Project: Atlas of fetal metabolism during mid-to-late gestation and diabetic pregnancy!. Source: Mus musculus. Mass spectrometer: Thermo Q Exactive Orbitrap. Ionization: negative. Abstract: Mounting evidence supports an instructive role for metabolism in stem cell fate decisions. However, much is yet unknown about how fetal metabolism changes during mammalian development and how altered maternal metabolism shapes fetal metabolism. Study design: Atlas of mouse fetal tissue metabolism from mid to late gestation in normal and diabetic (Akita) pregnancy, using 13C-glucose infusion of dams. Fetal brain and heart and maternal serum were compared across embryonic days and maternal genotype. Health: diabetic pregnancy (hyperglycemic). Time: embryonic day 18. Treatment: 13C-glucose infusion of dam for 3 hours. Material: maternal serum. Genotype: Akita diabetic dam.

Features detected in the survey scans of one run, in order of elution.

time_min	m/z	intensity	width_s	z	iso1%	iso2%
5.55	302.0138	6.6e4	43	-	-	-
5.55	413.0448	6.2e4	25	-	-	-
5.55	353.0393	6.1e4	19	-	-	-
5.55	451.0905	6.0e4	22	-	-	-
5.55	129.0566	5.8e4	28	-	-	-
5.55	381.0803	5.4e4	19	-	-	-
5.55	632.1475	5.4e4	30	-	-	-
5.55	297.0133	5.0e4	37	-	-	-
5.55	184.9320	4.9e4	140	-	-	-
5.55	388.0794	4.5e4	34	-	-	-
5.55	197.0804	3.9e4	43	-	-	-
5.55	390.9798	3.0e4	37	-	-	-
5.55	514.0965	2.7e4	18	-	-	-
5.55	603.0130	2.6e4	18	-	-	-
5.55	135.9434	2.6e4	105	-	-	-
5.60	199.0467	1.7e5	31	-	-	-
5.60	435.0872	1.5e5	25	1	16	-
5.60	433.1209	1.5e5	28	1	26	-
5.60	165.0752	1.2e5	37	-	-	-
5.60	116.0378	1.1e5	28	-	-	-
5.60	182.9712	1.0e5	142	-	-	-
5.60	190.9500	9.0e4	31	-	-	-
5.60	187.0959	8.1e4	34	-	-	-
5.60	261.0111	4.7e4	28	-	-	-
5.60	253.0344	4.6e4	31	-	-	-
5.60	117.0669	4.4e4	19	-	-	-
5.60	397.0635	4.1e4	21	-	-	-
5.60	151.0039	3.9e4	31	-	-	-
5.60	379.0670	3.8e4	25	-	-	-
5.60	359.0750	3.7e4	30	-	-	-
5.60	181.0350	3.7e4	31	-	-	-
5.60	125.0339	3.3e4	31	-	-	-
5.60	151.0736	3.2e4	25	-	-	-
5.60	95.0035	3.0e4	115	-	-	-
5.60	81.0442	2.6e4	18	-	-	-
5.60	114.9564	1.9e4	59	-	-	-
5.65	372.9690	2.4e5	37	1	17	-
5.65	343.0515	2.3e5	25	1	14	-
5.65	116.0831	1.4e5	28	-	-	-
5.65	293.9960	1.4e5	40	-	-	-
